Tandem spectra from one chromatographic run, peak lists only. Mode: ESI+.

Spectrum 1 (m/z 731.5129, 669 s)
(226.9592) 179, (335.9017) 119, (373.2350) 109, (449.3075) 127, (491.3359) 182, (531.3641) 999, (532.3620) 264, (546.3718) 112, (585.4029) 162, (586.4294) 119, (593.4167) 130, (711.4994) 117, (729.4769) 219, (731.5084) 703.

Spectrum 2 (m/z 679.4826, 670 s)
(307.1603) 99, (309.1688) 102, (351.2112) 114, (407.2798) 181, (421.2927) 142, (507.3655) 153, (508.3893) 100, (533.3766) 101, (561.3794) 114, (563.3947) 289, (564.3951) 117, (592.3749) 112, (677.4648) 370, (679.4742) 999.

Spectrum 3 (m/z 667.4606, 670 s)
(226.9538) 310, (405.2606) 249, (430.9165) 281, (499.3491) 440, (501.3188) 263, (533.3733) 263, (541.3538) 289, (582.3798) 252, (583.3930) 390, (603.4529) 393, (651.4622) 364, (663.4764) 379, (664.4815) 999, (665.4888) 483.

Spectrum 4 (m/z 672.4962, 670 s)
(313.2742) 230, (330.2350) 116, (337.2016) 135, (337.2820) 110, (347.2225) 137, (558.4349) 116, (584.4136) 118, (603.4547) 501, (604.4725) 141, (607.4440) 131, (640.4313) 110, (669.4644) 999, (669.9763) 679, (670.4709) 644.

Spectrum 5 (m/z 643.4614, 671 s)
(335.2159) 109, (379.2383) 107, (431.2602) 93, (475.3053) 109, (476.3123) 111, (505.3503) 97, (515.3333) 156, (517.3467) 239, (557.3798) 150, (625.4448) 210, (628.4490) 109, (640.9445) 107, (641.4487) 189, (643.4536) 999.

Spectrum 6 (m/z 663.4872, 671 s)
(158.9631) 286, (226.9505) 293, (309.1715) 251, (313.2726) 324, (456.8414) 276, (519.3641) 334, (533.3779) 496, (536.3611) 251, (537.3786) 362, (538.4069) 248, (551.3928) 438, (562.3695) 258, (575.3898) 431, (661.4681) 999.

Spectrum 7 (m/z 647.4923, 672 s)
(313.2719) 47, (333.2037) 40, (335.2214) 170, (475.3012) 38, (516.3754) 34, (517.3495) 77, (518.3438) 38, (558.3794) 49, (561.4154) 35, (599.2756) 32, (643.4494) 50, (644.4622) 107, (645.4678) 573, (647.4834) 999.

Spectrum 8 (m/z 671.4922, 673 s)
(235.1276) 322, (405.2612) 158, (431.2809) 142, (501.3533) 193, (541.3486) 331, (583.3975) 151, (584.3927) 251, (601.4568) 164, (603.4578) 404, (604.4694) 222, (607.4595) 182, (654.4757) 149, (669.4625) 999, (669.9695) 770.

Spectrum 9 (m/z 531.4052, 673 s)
(226.9504) 197, (230.1122) 90, (239.2501) 90, (451.3216) 78, (487.3594) 158, (489.3728) 92, (490.3732) 137, (491.3073) 82, (492.3295) 140, (509.3496) 80, (528.3756) 117, (528.4361) 107, (529.3859) 999, (531.4012) 450.

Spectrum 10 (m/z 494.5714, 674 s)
(120.9661) 85, (158.9633) 27, (226.9484) 70, (233.0907) 84, (270.3268) 22, (345.2141) 55, (455.3188) 24, (457.3419) 999, (458.3451) 73, (475.3518) 81, (486.7930) 24, (491.3818) 26, (492.3856) 41, (494.5660) 677.

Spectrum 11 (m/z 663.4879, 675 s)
(349.2048) 69, (407.2849) 89, (410.2348) 68, (507.3569) 83, (533.3710) 103, (549.3694) 74, (551.3898) 67, (563.3932) 257, (564.3882) 103, (565.3925) 66, (592.4783) 70, (660.4523) 105, (661.4503) 490, (663.4790) 999.

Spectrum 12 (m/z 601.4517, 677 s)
(125.0989) 265, (141.0181) 530, (147.1162) 241, (227.1282) 253, (257.1903) 281, (275.1982) 375, (313.2742) 897, (331.2292) 322, (373.2411) 277, (467.3703) 298, (483.3700) 542, (587.4656) 999, (599.4261) 934, (599.4907) 294.

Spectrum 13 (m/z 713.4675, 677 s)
(198.0478) 92, (211.0601) 141, (301.2126) 107, (335.2513) 71, (337.1724) 87, (407.2766) 88, (463.3391) 79, (627.4574) 83, (628.4612) 89, (645.4679) 999, (646.4698) 267, (647.4656) 140, (667.4466) 446, (668.4515) 142.

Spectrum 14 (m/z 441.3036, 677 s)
(165.1667) 147, (186.2265) 130, (215.2597) 133, (233.1651) 141, (315.1534) 152, (399.3557) 161, (403.2823) 121, (426.5241) 127, (437.7991) 127, (438.3741) 124, (438.5005) 999, (439.3210) 200, (439.3711) 169, (439.5069) 364.

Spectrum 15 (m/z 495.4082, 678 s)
(132.9382) 44, (149.0982) 85, (221.1631) 57, (233.1415) 71, (356.7357) 48, (451.2675) 44, (454.9455) 47, (457.4475) 999, (458.4532) 119, (470.5362) 46, (475.4677) 46, (492.6674) 77, (493.4540) 44, (493.5054) 57.

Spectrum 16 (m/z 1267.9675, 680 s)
(407.4713) 25, (519.6174) 60, (557.6815) 25, (558.6880) 89, (559.6613) 159, (560.6691) 45, (575.7012) 27, (599.7115) 89, (600.7180) 42, (627.7561) 107, (628.7598) 45, (645.7763) 999, (646.7792) 338, (647.7830) 101.

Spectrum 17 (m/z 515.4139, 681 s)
(81.0770) 52, (159.1530) 52, (193.1670) 957, (193.8868) 57, (194.1698) 76, (195.1687) 54, (211.1814) 62, (237.1666) 999, (238.1693) 164, (240.1793) 53, (397.2390) 52, (451.4206) 54, (504.1365) 53, (513.5142) 61.

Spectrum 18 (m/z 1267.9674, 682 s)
(518.5141) 38, (519.4904) 140, (520.4935) 77, (521.5020) 29, (557.5527) 44, (558.5567) 83, (559.5294) 75, (560.5352) 48, (599.5697) 100, (600.5711) 40, (627.6068) 61, (645.6236) 999, (646.6272) 345, (647.6284) 63.

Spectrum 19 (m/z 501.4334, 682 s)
(93.0061) 152, (120.9997) 145, (122.0772) 161, (235.1893) 183, (392.2005) 136, (398.7083) 164, (421.4946) 155, (443.7811) 171, (457.4408) 999, (458.4510) 471, (459.4475) 174, (459.4805) 155, (498.4734) 136, (499.4887) 193.

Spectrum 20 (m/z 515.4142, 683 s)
(168.1348) 6, (175.0437) 8, (193.1211) 445, (194.1239) 39, (195.1315) 7, (237.1106) 558, (238.1131) 46, (239.1156) 9, (383.2795) 9, (471.4171) 21, (472.4229) 11, (513.3929) 15, (513.4369) 7, (515.4080) 999.

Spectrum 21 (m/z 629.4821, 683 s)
(141.0200) 40, (164.0410) 35, (259.2038) 42, (313.2772) 44, (503.3777) 35, (504.3907) 30, (545.3773) 48, (559.4789) 38, (611.4708) 42, (615.4656) 44, (626.4546) 42, (627.3731) 29, (627.4613) 162, (629.4733) 999.

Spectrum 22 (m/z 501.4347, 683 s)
(122.0700) 87, (218.0847) 68, (226.9568) 127, (233.0839) 69, (241.1287) 75, (343.1630) 66, (346.3190) 69, (405.3376) 74, (457.3409) 365, (458.3475) 196, (459.3453) 110, (499.3492) 92, (499.4709) 71, (501.4285) 999.

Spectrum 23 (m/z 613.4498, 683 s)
(141.0169) 649, (239.2374) 95, (261.0739) 92, (261.2159) 177, (266.2060) 83, (279.2238) 174, (377.2242) 206, (379.2444) 999, (380.2487) 165, (451.3470) 86, (571.3725) 97, (610.4431) 94, (611.4399) 138, (613.4409) 731.

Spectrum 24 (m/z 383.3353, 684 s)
(109.0595) 248, (111.1177) 999, (121.0686) 259, (131.0820) 227, (136.1202) 270, (177.1277) 238, (203.1785) 248, (219.1766) 232, (231.1189) 238, (261.2573) 243, (265.0998) 232, (273.2224) 308, (345.3456) 243, (364.3116) 259.

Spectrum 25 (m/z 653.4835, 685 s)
(177.0535) 238, (225.1664) 243, (282.3164) 238, (319.2213) 224, (331.2519) 229, (475.3378) 308, (487.3260) 224, (489.3344) 224, (570.3882) 247, (607.4312) 243, (611.5490) 243, (650.4455) 364, (650.4818) 355, (651.4648) 999.

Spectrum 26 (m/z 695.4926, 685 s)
(314.2787) 158, (361.1822) 127, (433.2996) 160, (455.2678) 155, (488.3443) 188, (569.3816) 239, (609.4165) 121, (611.4255) 121, (629.4708) 999, (630.4764) 300, (631.4863) 125, (649.4435) 164, (677.4728) 132, (693.4788) 194.

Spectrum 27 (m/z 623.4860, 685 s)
(138.0303) 66, (211.0569) 60, (313.2679) 36, (366.2327) 47, (379.2465) 59, (393.2577) 36, (407.2792) 58, (506.3963) 45, (519.3684) 61, (547.3950) 39, (548.3939) 58, (603.4634) 37, (621.4692) 999, (623.4770) 131.

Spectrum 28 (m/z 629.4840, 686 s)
(317.2123) 5, (518.3953) 7, (627.4587) 37, (629.4770) 999.

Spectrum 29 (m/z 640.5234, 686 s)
(247.1268) 155, (313.2734) 142, (335.2526) 171, (407.2762) 234, (421.2919) 136, (517.3790) 202, (518.3959) 622, (519.3644) 734, (550.3873) 135, (557.4164) 157, (558.4263) 337, (559.3942) 834, (599.4289) 999, (627.4549) 660.

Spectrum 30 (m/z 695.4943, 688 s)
(138.0302) 97, (198.0491) 99, (489.3623) 74, (515.3989) 73, (529.3489) 98, (567.4047) 129, (569.3797) 90, (585.4074) 81, (629.4743) 999, (630.4769) 582, (649.4448) 205, (677.4705) 127, (691.4811) 95, (693.4856) 116.

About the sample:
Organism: Cyanobacteria
MS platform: maXis
Preparation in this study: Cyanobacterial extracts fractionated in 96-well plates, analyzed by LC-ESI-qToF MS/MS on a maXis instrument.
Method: LC-ESI-qToF MS/MS, maXis
Study: Cyanobacteria
MassIVE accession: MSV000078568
